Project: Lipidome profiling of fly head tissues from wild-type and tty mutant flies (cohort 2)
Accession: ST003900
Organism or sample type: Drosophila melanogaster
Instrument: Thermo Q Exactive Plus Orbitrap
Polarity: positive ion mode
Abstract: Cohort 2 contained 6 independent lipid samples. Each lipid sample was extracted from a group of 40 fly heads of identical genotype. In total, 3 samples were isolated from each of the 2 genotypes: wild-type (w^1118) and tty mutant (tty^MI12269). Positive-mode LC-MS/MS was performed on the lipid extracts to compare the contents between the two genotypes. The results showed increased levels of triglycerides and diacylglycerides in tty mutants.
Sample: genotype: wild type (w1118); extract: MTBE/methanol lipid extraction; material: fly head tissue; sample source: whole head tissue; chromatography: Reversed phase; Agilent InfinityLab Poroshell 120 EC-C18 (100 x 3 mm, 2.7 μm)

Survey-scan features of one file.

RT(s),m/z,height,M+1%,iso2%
580,522.355,1.4e8,30,5
580,320.279,3.3e6,19,-
580,1065.684,1.6e6,-,-
580,511.358,1.3e6,-,-
582,510.355,4.6e6,-,-
582,560.310,4.0e6,-,-
582,532.336,2.5e6,-,-
582,934.596,1.7e6,-,-
584,933.592,3.7e6,-,-
584,1023.637,3.5e6,-,-
585,353.268,1.6e6,-,-
586,959.608,9.3e6,53,16
586,1024.640,2.0e6,39,-
586,981.590,1.9e6,53,16
586,480.308,2.6e8,26,4
586,502.290,2.9e7,27,4
586,370.295,2.4e6,26,-
588,315.174,1.7e6,-,-
588,518.264,1.4e6,28,-
590,375.250,5.8e6,24,-
591,524.272,1.8e6,29,5
591,428.373,2.8e6,27,-
593,347.298,2.0e6,11,-
593,329.268,1.1e7,20,2
593,352.253,7.4e6,-,-
593,367.224,3.7e6,-,-
595,351.250,3.6e7,-,-
595,346.295,8.6e6,-,-
595,311.258,3.5e6,-,-
597,440.313,7.8e6,23,3
597,462.295,1.3e6,-,-
599,468.308,3.5e6,24,-
604,339.250,2.6e6,19,-
609,724.409,3.3e6,43,9
609,738.425,2.1e6,46,11
609,675.260,1.2e6,36,5
609,654.331,6.1e6,38,7
609,659.286,5.9e6,36,8
609,637.305,3.8e6,38,7
613,372.311,1.7e7,23,-
613,355.284,7.8e6,23,3
613,337.273,2.0e6,20,-
614,377.266,3.7e7,24,2
614,393.240,3.8e6,27,8
618,524.371,2.4e7,29,5
618,425.302,2.2e6,25,-
624,482.324,9.5e7,26,4
624,546.352,1.4e7,31,5
624,963.640,1.7e6,55,13
625,504.305,1.3e7,27,4
631,526.287,1.6e6,-,-
632,323.195,1.3e7,19,2
632,405.198,1.3e6,-,-
632,601.419,2.7e6,41,9
633,301.213,1.5e7,-,-
634,353.266,2.7e7,21,-
634,331.284,8.1e6,20,-
634,348.310,4.4e6,21,2
634,313.273,3.0e6,18,-
634,369.240,1.5e6,-,-
635,317.187,3.1e6,-,-
635,302.217,3.1e6,-,-
636,395.330,2.0e6,-,-
636,508.339,1.5e6,28,6
645,381.198,1.3e6,19,-
646,386.325,1.5e6,24,-
647,379.281,4.2e7,24,3
647,374.326,1.3e7,23,2
647,357.299,1.0e7,22,-
647,339.289,3.2e6,24,3
647,456.404,1.6e6,32,-
649,510.391,2.8e6,26,-
650,395.255,3.0e6,-,-
650,468.345,2.0e8,26,4
650,490.326,3.8e7,25,3
651,935.681,4.4e6,57,-
651,532.373,2.6e6,35,-
651,957.663,1.8e6,59,14
652,506.300,1.8e6,26,4
658,367.281,1.4e6,-,-
658,512.308,3.8e6,28,4
658,395.276,1.2e6,24,-
662,341.185,1.5e6,-,-
664,325.211,2.9e7,20,-
664,605.451,7.3e6,40,8
664,379.215,1.3e6,-,-
664,319.203,1.4e6,23,-
665,303.229,7.8e6,19,2
665,627.433,3.0e6,41,8
666,407.214,2.2e6,24,-
666,401.197,1.2e6,-,-
675,510.355,1.9e6,27,5
678,986.487,2.1e6,66,24
679,972.472,5.0e6,63,21
679,923.322,2.6e6,55,18
679,930.424,1.6e6,58,20
681,907.349,1.6e7,59,17
681,885.367,7.4e6,58,18
681,907.850,2.4e6,29,3
681,904.871,1.8e6,123,-
682,902.394,8.8e6,60,18
684,301.211,4.8e6,18,2
684,383.213,1.4e6,20,-
687,381.297,4.7e6,23,3
687,359.315,1.3e6,23,-
687,376.342,1.2e6,23,-
689,432.331,1.5e6,-,-
691,437.287,1.2e6,-,-
692,451.318,1.4e6,32,5
694,328.230,4.1e6,-,-
694,484.436,2.8e6,32,-
694,409.230,2.7e6,22,3
696,327.227,2.1e7,-,-
698,609.482,1.3e6,-,-
699,310.274,1.1e7,20,2
699,358.308,1.5e6,-,-
699,315.229,9.3e6,21,2
700,496.376,1.3e7,29,5
700,780.480,6.4e6,51,-
700,518.358,4.5e6,28,4
700,802.462,2.4e6,45,-
703,413.266,3.7e6,26,4
704,391.284,5.3e6,-,-
705,392.287,1.4e6,-,-
707,478.389,3.1e6,32,-
709,371.315,6.3e6,25,3
709,393.297,5.1e6,25,-
709,458.420,3.6e6,31,5
709,388.342,1.7e6,-,-
709,472.436,1.3e6,33,5
713,874.543,1.3e6,51,16
720,804.478,5.8e6,49,-
720,782.496,1.5e7,48,13
720,367.318,8.5e6,23,3
721,826.460,1.8e6,-,-
721,345.336,1.5e6,23,3
721,362.362,1.3e6,24,-
727,376.297,2.8e6,25,8
727,425.446,1.6e6,35,-
729,383.399,4.1e6,26,4
729,697.657,3.3e6,46,-
729,340.348,1.8e6,-,-
729,312.289,1.1e7,21,2
729,317.245,1.0e7,22,2
731,338.341,6.9e7,24,-
731,360.323,6.3e7,24,3
731,881.514,2.7e6,51,16
732,876.558,4.0e6,52,16
732,675.675,2.0e6,45,-
732,758.495,1.7e6,45,14
732,585.239,1.3e6,23,5
732,859.532,1.3e6,49,15
732,590.195,1.2e6,-,-
732,442.326,1.1e6,29,-
735,329.242,3.9e6,21,2
735,807.496,2.5e6,-,-
735,599.502,1.7e6,-,-
735,460.362,1.6e6,-,-
735,828.475,1.4e6,50,-
735,465.318,1.3e6,26,-
737,784.511,1.4e7,48,-
737,806.493,5.5e6,-,-
740,512.467,3.8e6,-,-
740,441.297,2.8e6,-,-
741,852.558,2.2e6,49,-
742,857.514,1.7e6,53,-
743,513.470,1.3e6,-,-
744,419.315,4.2e6,28,-
744,631.480,3.0e6,39,-
744,653.462,1.2e6,33,8
745,506.420,2.8e6,-,-
745,702.506,1.3e6,43,10
748,878.574,4.0e6,51,15
748,575.503,1.7e6,40,-
748,883.529,2.8e6,51,14
748,861.548,1.4e6,-,-
750,760.511,3.5e6,46,11
752,764.543,1.6e6,43,13
752,710.517,2.8e6,41,10
752,448.326,2.5e6,-,-
752,601.518,2.1e6,42,11
752,688.535,1.7e6,39,9
756,522.597,2.1e6,38,7
756,728.522,1.9e6,44,14
757,786.527,1.3e7,46,12
757,633.496,1.1e7,40,8
757,655.478,3.5e6,39,8
757,809.512,2.2e6,-,-
760,479.370,6.0e6,31,-
760,808.509,4.4e6,-,-
760,474.415,2.6e6,31,5
761,439.378,1.6e6,31,5
761,736.490,4.8e6,-,-
762,758.472,1.6e6,42,13
762,686.475,1.4e6,43,10
763,737.494,2.2e6,-,-
765,395.349,4.0e6,25,3
765,340.357,1.7e6,24,-
765,704.521,8.1e6,-,-
765,754.537,3.4e6,-,-
766,340.321,1.5e6,26,-
767,755.541,1.8e6,-,-
767,618.226,2.8e6,26,4
767,345.276,1.7e6,26,-
768,613.271,4.2e6,25,5
768,705.525,3.5e6,24,-
768,726.504,2.6e6,41,-
768,762.527,1.8e6,44,-
768,801.551,1.2e6,-,-
770,662.475,9.6e6,40,-
770,684.456,2.5e6,43,-
770,635.512,1.7e6,-,-
770,880.590,1.2e6,-,-
772,712.490,4.1e6,44,10
773,500.430,5.7e6,28,6
773,730.537,4.5e7,46,12
773,752.519,1.7e7,46,-
773,788.542,1.4e7,47,14
773,505.386,1.0e7,33,6
773,810.524,4.7e6,47,13
773,696.539,1.4e6,46,9
773,536.503,1.4e6,38,-
774,465.393,1.8e6,34,-
776,754.524,1.4e6,-,-
776,647.511,1.3e6,-,-
777,780.553,1.3e7,50,-
777,802.534,5.1e6,45,-
777,677.522,5.0e6,40,7
779,688.490,2.8e7,42,10
779,659.511,2.3e7,41,-
779,739.509,1.9e7,26,-
779,760.487,8.7e6,-,-
779,710.472,5.5e6,42,-
779,538.519,5.2e6,-,-
779,681.493,5.0e6,40,8
779,718.537,2.8e6,-,-
781,738.506,4.1e7,-,-
781,550.628,1.3e7,42,9
781,779.538,1.0e7,-,-
781,761.490,4.1e6,25,5
781,447.346,2.5e6,27,5
781,661.518,2.1e6,-,-
781,539.522,2.0e6,-,-
781,719.540,1.2e6,-,-
784,778.534,2.1e7,-,-
784,716.566,1.8e7,46,11
784,738.547,1.2e7,47,11
784,698.555,3.5e6,43,-
786,676.490,1.5e6,-,-
786,756.552,7.0e7,47,13
786,531.401,4.5e6,32,6
786,728.519,1.3e6,-,-
787,745.556,2.8e6,32,4
787,766.534,1.6e6,53,10
787,780.539,1.3e6,-,-
788,526.446,4.4e6,35,6
788,707.540,2.2e6,-,-
789,661.527,6.8e7,41,8
789,683.509,1.0e7,39,8
789,744.552,6.3e6,-,-
789,706.537,5.3e6,-,-
789,806.556,2.3e6,21,-
789,514.446,1.8e6,-,-
789,519.401,1.5e6,30,7
792,782.568,8.4e7,49,14
792,714.506,5.8e7,42,10
792,804.550,1.8e7,48,-
792,736.487,8.3e6,44,-
792,507.401,6.0e6,36,5
792,700.571,5.3e6,-,-
792,738.646,4.5e6,43,10
792,722.553,3.1e6,48,10
793,754.534,7.3e6,46,-
794,502.446,8.9e6,30,6
794,467.409,4.0e6,-,-
794,718.582,2.7e6,52,17
794,702.506,2.7e6,44,-
794,701.575,2.4e6,-,-
796,732.553,5.7e7,46,11
796,762.503,1.4e7,44,12
796,770.568,3.5e6,46,13
796,468.412,1.4e6,17,-
796,740.521,1.2e8,46,12
799,646.257,1.8e6,30,-
799,641.302,9.8e6,-,-
800,768.266,1.2e6,30,-
800,712.488,5.6e6,39,-
800,746.285,5.2e6,33,7
800,720.553,1.6e6,43,-
801,690.506,4.8e7,40,9
801,663.543,4.1e6,46,-
801,642.305,3.1e6,15,-
801,728.521,3.1e6,-,-
801,536.165,1.2e6,-,-
803,780.550,2.2e7,46,-
803,761.577,4.3e6,-,-
803,533.417,2.8e6,37,-
804,758.568,1.9e8,49,13
804,528.462,1.0e7,37,6
804,675.543,2.7e6,44,-
804,493.424,2.4e6,36,-
804,729.525,1.3e6,-,-
805,516.462,1.5e6,-,-
807,554.514,1.2e6,-,-
808,705.553,1.5e6,-,-
809,716.522,1.7e8,44,11
809,784.583,9.8e7,48,14
809,687.543,1.8e7,42,10
809,738.503,1.7e7,45,-
809,806.565,7.6e6,51,13
809,753.612,7.3e6,38,10
809,746.568,6.1e6,38,-
809,709.525,2.1e6,41,9
809,555.481,1.9e6,-,-
809,700.527,3.6e6,-,-
811,554.477,5.7e6,-,-
812,704.522,3.6e6,39,-
812,744.597,2.8e6,46,13
812,701.530,1.6e6,-,-
812,559.433,1.2e6,44,-
816,772.583,7.4e6,44,12
816,542.477,1.9e6,37,-
816,567.553,1.5e6,25,-
817,742.537,1.2e8,48,-
817,689.558,9.7e7,43,10
817,734.568,2.0e7,44,11
817,764.518,1.0e7,46,12
817,566.550,3.6e6,-,-
817,745.546,2.6e6,17,-
817,728.603,1.6e6,51,-
818,711.540,7.3e6,42,10
818,731.541,2.4e6,-,-
820,730.537,5.6e6,-,-
820,692.522,1.2e6,-,-
821,760.583,7.7e7,47,13
821,530.477,1.1e7,-,-
821,783.569,4.4e6,-,-
822,580.493,2.6e6,42,12
822,539.522,2.1e6,-,-
823,782.566,8.2e6,-,-
823,535.433,5.6e6,33,-
823,538.519,5.6e6,-,-
823,495.440,4.4e6,35,-
823,531.481,3.9e6,-,-
823,763.593,1.9e6,-,-
823,520.508,1.4e6,-,-
825,560.501,2.2e6,37,-
826,791.342,9.8e6,33,6
826,774.316,5.2e7,34,6
826,610.183,2.1e6,-,-
826,606.508,1.8e6,42,10
827,718.537,9.4e7,45,11
827,669.333,2.7e7,30,4
827,556.493,2.4e7,36,-
827,796.298,1.3e7,33,-
827,561.448,9.9e6,-,-
827,740.520,9.5e6,45,-
827,674.289,5.5e6,29,4
827,702.542,5.2e6,44,12
827,748.584,1.7e6,47,-
827,568.493,1.6e6,44,8
827,692.578,2.0e6,30,-
828,562.452,3.9e6,-,-
829,808.581,6.6e6,48,12
829,521.456,4.2e6,37,8
829,691.575,3.9e6,-,-
829,558.499,1.7e6,15,-
830,786.599,6.8e7,49,13
830,766.534,1.0e7,44,-
830,703.574,2.2e6,-,-
830,775.603,1.3e6,27,-
831,747.561,2.5e6,-,-
831,547.399,1.3e6,39,-
832,744.552,1.2e8,46,12
832,774.600,2.6e6,-,-
832,311.258,1.3e6,-,-
834,632.524,6.9e6,-,-
835,633.527,2.9e6,-,-
836,582.508,2.6e7,41,8
836,587.464,7.6e6,47,8
836,732.553,3.0e6,42,-
836,547.472,2.6e6,-,-
836,715.574,2.3e6,-,-
837,731.567,2.6e6,16,50
837,768.540,1.2e6,-,-
837,728.558,1.3e8,45,-
837,874.309,5.3e6,34,7
837,637.479,2.1e6,-,-
838,750.539,1.1e7,50,-
838,570.509,4.1e6,39,7
838,546.524,2.1e6,40,8
838,891.336,1.2e6,38,-
840,684.202,2.1e6,54,33
840,752.545,1.4e6,-,-
840,575.464,1.3e6,-,-
841,608.524,2.7e7,40,8
841,717.590,2.5e7,45,11
841,704.558,1.0e7,41,11
841,613.479,9.1e6,43,9
841,739.571,2.4e6,45,11
